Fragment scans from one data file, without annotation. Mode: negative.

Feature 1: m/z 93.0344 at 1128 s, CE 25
DOMINANT, >50%	93.034
TRACE, <5%	65.039

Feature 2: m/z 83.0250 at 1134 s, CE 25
DOMINANT, >50%	83.025
MINOR, 5-20%	68.001
TRACE, <5%	55.019

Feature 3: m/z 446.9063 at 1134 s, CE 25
DOMINANT, >50%	174.956
MAJOR, 20-50%	242.943
TRACE, <5%	175.959 310.871

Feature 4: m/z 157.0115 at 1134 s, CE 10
DOMINANT, >50%	89.024
MINOR, 5-20%	157.011

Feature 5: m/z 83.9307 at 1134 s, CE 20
DOMINANT, >50%	83.931
TRACE, <5%	81.034

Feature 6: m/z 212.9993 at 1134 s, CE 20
DOMINANT, >50%	166.993
MAJOR, 20-50%	68.996 186.965
MINOR, 5-20%	79.957 125.873 132.045 141.034 169.029 184.048 185.024
TRACE, <5%	118.924 168.989 169.123 169.913 174.064 185.971 203.034 210.949

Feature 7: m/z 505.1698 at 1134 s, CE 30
DOMINANT, >50%	137.025 345.156
MINOR, 5-20%	93.035 113.025 138.028 346.159
TRACE, <5%	75.009 505.169

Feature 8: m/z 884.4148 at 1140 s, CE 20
DOMINANT, >50%	884.413
MAJOR, 20-50%	875.408
MINOR, 5-20%	128.035 275.104 875.909 876.411
TRACE, <5%	293.114 404.146 672.832 737.352 739.831

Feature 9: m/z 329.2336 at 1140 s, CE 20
DOMINANT, >50%	329.233
TRACE, <5%	102.933 146.923 248.941 283.087 311.081

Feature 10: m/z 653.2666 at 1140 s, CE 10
DOMINANT, >50%	653.265
TRACE, <5%	644.259 644.762

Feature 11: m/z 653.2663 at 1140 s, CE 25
DOMINANT, >50%	626.742 635.749 636.250 644.260 644.761
MAJOR, 20-50%	398.168 617.736 627.243 635.254 645.262 653.264
MINOR, 5-20%	128.036 184.074 185.057 287.136 354.106 408.115 426.126 505.714 514.721 595.751 611.736 618.237 620.247 620.744 626.248 627.744 629.255 629.757 636.748
TRACE, <5%	284.125 396.116 443.152 608.729 612.237 621.243

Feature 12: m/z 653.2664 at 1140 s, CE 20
DOMINANT, >50%	644.260 644.761 653.265
MAJOR, 20-50%	635.255 635.749 645.261
MINOR, 5-20%	595.750 626.742 636.250 636.748
TRACE, <5%	596.253

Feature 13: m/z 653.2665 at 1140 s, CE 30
DOMINANT, >50%	184.073 185.057 398.168
MAJOR, 20-50%	128.036 287.136 354.106 408.116 617.736 626.742 627.243 635.748
MINOR, 5-20%	96.010 113.036 116.072 127.052 167.047 205.026 241.094 242.079 284.125 341.147 396.116 413.176 422.180 426.126 505.716 514.721 611.737 612.240 618.239 620.742 621.243 635.257 636.249 644.260 644.760

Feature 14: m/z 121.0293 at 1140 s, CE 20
DOMINANT, >50%	121.029
MINOR, 5-20%	61.988 94.029
TRACE, <5%	58.896 66.029 69.910 69.982 79.086 84.938 98.879 100.952 106.138 107.047

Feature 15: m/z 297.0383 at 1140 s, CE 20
DOMINANT, >50%	137.024
TRACE, <5%	138.027 166.924 297.038

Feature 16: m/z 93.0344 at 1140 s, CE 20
DOMINANT, >50%	93.034
TRACE, <5%	65.039

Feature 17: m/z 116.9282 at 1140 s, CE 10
DOMINANT, >50%	116.928
TRACE, <5%	71.050 99.925

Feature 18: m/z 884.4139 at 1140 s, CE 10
DOMINANT, >50%	884.412 884.913

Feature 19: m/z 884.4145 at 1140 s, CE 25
DOMINANT, >50%	128.036 275.104
MAJOR, 20-50%	875.407 875.909 884.413
MINOR, 5-20%	276.107 293.115 386.136 404.146 446.239 604.321 876.410
TRACE, <5%	96.009 127.051 129.039 239.068 446.740 672.832 673.334 730.827 731.327

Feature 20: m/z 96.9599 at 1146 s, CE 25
DOMINANT, >50%	96.960
MINOR, 5-20%	79.957
TRACE, <5%	78.959

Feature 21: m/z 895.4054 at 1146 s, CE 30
DOMINANT, >50%	128.035
MAJOR, 20-50%	275.103
MINOR, 5-20%	354.178 426.128 604.321
TRACE, <5%	103.051 127.051 129.038 164.071 276.107 293.114 315.096 404.146 427.131 444.139 488.176 605.324 879.313 893.484

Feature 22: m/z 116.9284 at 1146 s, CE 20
DOMINANT, >50%	116.928
MINOR, 5-20%	99.926
TRACE, <5%	71.050 73.029

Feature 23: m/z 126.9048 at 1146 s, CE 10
DOMINANT, >50%	126.905
TRACE, <5%	125.873 126.881 127.015 127.040 127.113

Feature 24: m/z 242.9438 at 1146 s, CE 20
DOMINANT, >50%	174.956
MAJOR, 20-50%	146.961
TRACE, <5%	175.960 199.040

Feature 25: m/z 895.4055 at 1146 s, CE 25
DOMINANT, >50%	128.035
MAJOR, 20-50%	275.103
MINOR, 5-20%	293.114 426.128 604.321 886.399 886.898 895.404
TRACE, <5%	103.051 129.038 164.071 276.107 404.145 751.324 887.403 893.485

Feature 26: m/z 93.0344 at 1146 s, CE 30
DOMINANT, >50%	93.034
MINOR, 5-20%	65.039

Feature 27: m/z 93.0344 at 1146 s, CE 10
DOMINANT, >50%	93.034

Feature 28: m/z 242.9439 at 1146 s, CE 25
DOMINANT, >50%	146.961 174.956
MINOR, 5-20%	171.045 199.040
TRACE, <5%	118.966 143.050 175.959 198.032 225.019

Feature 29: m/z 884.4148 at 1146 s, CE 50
DOMINANT, >50%	128.036
MAJOR, 20-50%	127.052 231.126 354.179
MINOR, 5-20%	82.031 96.010 151.089 164.073 184.074 193.074 222.126 223.110 238.084 240.136 275.104 297.158 323.185
TRACE, <5%	109.042 129.040 129.104 130.063 147.046 186.126 194.094 195.078 198.089 208.110 231.114 241.095 243.147 248.153 249.137 257.163 266.164 355.183 380.206

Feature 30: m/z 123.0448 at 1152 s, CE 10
DOMINANT, >50%	123.045
MINOR, 5-20%	122.037

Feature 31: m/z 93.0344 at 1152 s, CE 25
DOMINANT, >50%	93.034
TRACE, <5%	65.039

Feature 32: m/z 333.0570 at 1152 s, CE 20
DOMINANT, >50%	112.986 197.082 237.074 239.070
MAJOR, 20-50%	207.064
MINOR, 5-20%	68.996 129.056 174.956 196.957 197.043 198.085 203.014 219.064 220.977 221.963 237.923 265.001 265.105 277.904 286.957 286.978 288.910 305.899 333.058
TRACE, <5%	89.024 196.869 196.885 221.079 240.073 245.895 264.011 287.066

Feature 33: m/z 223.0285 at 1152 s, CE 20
DOMINANT, >50%	223.028
TRACE, <5%	137.024 154.898

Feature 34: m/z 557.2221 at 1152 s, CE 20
DOMINANT, >50%	111.008
MAJOR, 20-50%	173.008
MINOR, 5-20%	284.931 352.918 383.204 421.840 557.221
TRACE, <5%	112.011 174.955 203.001 242.942 352.852 421.098

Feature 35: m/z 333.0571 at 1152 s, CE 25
DOMINANT, >50%	112.986 197.082
MAJOR, 20-50%	207.064 239.070
MINOR, 5-20%	68.996 129.056 153.092 167.071 174.956 198.085 203.014 219.063 220.976 237.074 265.002 288.910
TRACE, <5%	59.014 89.024 196.868 197.042 221.079 221.962 240.073 245.895 258.982 277.905 286.956 286.977 333.058

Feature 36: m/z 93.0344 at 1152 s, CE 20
DOMINANT, >50%	93.034
TRACE, <5%	65.039

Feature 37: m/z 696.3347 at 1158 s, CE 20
DOMINANT, >50%	305.089
MAJOR, 20-50%	687.328 687.830
MINOR, 5-20%	306.093 688.331 696.333
TRACE, <5%	207.089 225.100 243.089

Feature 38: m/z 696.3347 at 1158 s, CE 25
DOMINANT, >50%	305.089
MINOR, 5-20%	207.089 243.089 306.093 687.328 687.830
TRACE, <5%	88.041 208.073 216.042 287.078

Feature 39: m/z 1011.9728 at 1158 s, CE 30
DOMINANT, >50%	240.136 261.125 310.142
MAJOR, 20-50%	127.052 280.131 774.415 920.369
MINOR, 5-20%	112.986 113.073 152.072 164.072 207.089 222.125 223.109 233.105 236.141 241.140 262.129 266.115 266.152 282.147 304.106 311.145 321.132 375.143 393.215 398.184 452.251 459.682 660.336 775.419 921.372
TRACE, <5%	96.010 278.126 281.134 661.338

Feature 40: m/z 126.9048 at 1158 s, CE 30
DOMINANT, >50%	126.905
TRACE, <5%	125.873

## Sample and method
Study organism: Homo sapiens
Data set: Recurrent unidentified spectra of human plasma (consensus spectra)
